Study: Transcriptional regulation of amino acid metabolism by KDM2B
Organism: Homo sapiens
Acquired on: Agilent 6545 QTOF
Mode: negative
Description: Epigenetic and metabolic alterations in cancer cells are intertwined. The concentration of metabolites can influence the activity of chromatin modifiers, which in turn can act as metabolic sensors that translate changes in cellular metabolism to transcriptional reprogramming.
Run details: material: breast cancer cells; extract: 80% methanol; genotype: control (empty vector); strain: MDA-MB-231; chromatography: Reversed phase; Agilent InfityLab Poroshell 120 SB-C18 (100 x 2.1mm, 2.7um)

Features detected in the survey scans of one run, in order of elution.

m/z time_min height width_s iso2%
230.0538 18.73 3.1e5 39 -
193.0295 18.73 2.1e5 32 -
165.0374 18.73 2.0e5 58 -
294.0643 18.73 1.6e5 35 -
295.0603 18.73 1.2e5 37 -
248.5813 18.73 4.5e4 17 -
324.0556 18.73 3.7e4 35 -
280.0481 18.75 3.3e5 36 -
139.9963 18.75 2.3e5 50 -
145.0280 18.75 1.6e5 24 -
251.9685 18.75 8.1e4 22 -
363.0718 18.75 6.8e4 34 -
402.0443 18.75 5.0e4 32 -
281.0453 18.76 2.1e5 37 -
172.8290 18.76 9.1e4 27 -
107.0138 18.76 4.4e4 67 -
174.8280 18.76 3.9e4 25 -
178.0171 18.77 3.2e5 32 -
173.0269 18.77 2.4e5 29 -
206.0164 18.77 2.2e5 35 -
142.9895 18.77 1.4e5 48 -
223.0197 18.77 1.3e5 217 -
129.0196 18.77 1.0e5 33 -
222.0245 18.77 8.8e4 37 -
132.0132 18.77 8.3e4 43 -
351.0481 18.77 7.7e4 29 -
208.0449 18.77 5.7e4 27 -
358.0375 18.77 4.9e4 34 -
414.0674 18.77 4.5e4 24 -
310.0238 18.77 4.0e4 21 -
237.0376 18.78 3.5e5 36 -
149.0228 18.78 2.2e5 37 -
103.0229 18.78 1.4e5 46 -
346.0569 18.78 1.1e5 35 -
293.0688 18.78 1.0e5 32 -
345.0611 18.78 8.1e4 32 -
215.0417 18.78 7.9e4 34 -
330.0485 18.78 7.1e4 31 -
196.9848 18.78 6.2e4 37 -
350.0515 18.79 1.4e5 36 -
296.6168 18.79 6.6e4 17 -
372.0537 18.79 4.3e4 29 -
303.0555 18.80 9.4e4 47 -
279.0529 18.81 1.6e5 38 -
168.8351 18.81 1.2e5 32 -
160.0266 18.82 4.9e4 14 -
259.0493 18.83 1.5e5 23 -
371.0573 18.83 4.3e4 25 -
400.0521 18.85 3.8e4 39 -
332.0416 18.86 1.3e5 42 -
194.0295 18.87 1.0e5 30 -
331.0448 18.88 1.2e5 38 -
238.0366 18.88 7.7e4 25 -
273.0648 18.88 5.8e4 11 -
349.0554 18.89 1.1e5 41 -
287.0385 18.89 5.9e4 29 -
195.0256 18.94 9.4e4 17 -
401.0488 18.95 4.9e4 25 -
278.0568 18.96 4.5e4 7 -
134.8636 18.97 3.7e4 44 -
170.9899 18.98 7.9e4 48 -
292.0491 18.99 1.4e5 34 -
293.0447 18.99 9.5e4 24 -
132.8665 18.99 7.1e4 47 -
238.9963 18.99 5.7e4 25 -
333.0370 19.00 6.2e4 14 -
111.0185 19.00 4.0e4 5 -
186.9332 19.01 4.0e4 52 -
291.0525 19.02 8.2e4 21 -
222.9840 19.02 7.6e4 29 -
188.9323 19.04 4.3e4 23 -
524.9287 19.05 4.6e4 21 -
206.0493 19.05 7.1e4 2 -
206.0325 19.14 5.9e4 22 -
101.0230 19.22 8.4e4 35 -
426.0222 19.27 1.4e5 42 -
173.0446 19.27 4.7e4 28 -
164.9263 19.30 8.4e4 36 -
138.9837 19.30 5.9e4 65 -
402.9946 19.31 7.3e4 59 -
176.9351 19.34 8.6e4 6 -
382.5510 19.35 1.2e5 42 -
403.5552 19.35 7.1e4 35 -
189.0180 19.36 5.7e4 13 -
221.9460 19.38 6.3e4 39 -
188.0215 19.46 5.0e4 45 -
235.0218 19.48 8.8e4 37 -
188.9809 19.48 5.8e4 21 -
234.0254 19.48 9.7e4 40 -
209.0278 19.48 5.0e4 56 -
249.0379 19.49 7.0e4 17 -
442.0177 19.53 6.1e4 64 -
206.9719 19.54 4.2e4 29 -
202.9970 19.55 4.0e4 11 -
233.0300 19.55 3.9e4 29 -
581.9310 19.60 3.6e4 44 -
221.8510 19.68 5.3e4 3 -
98.9543 19.74 1.4e5 57 -
163.0408 19.77 1.1e5 83 -
567.9151 19.80 1.4e5 89 -
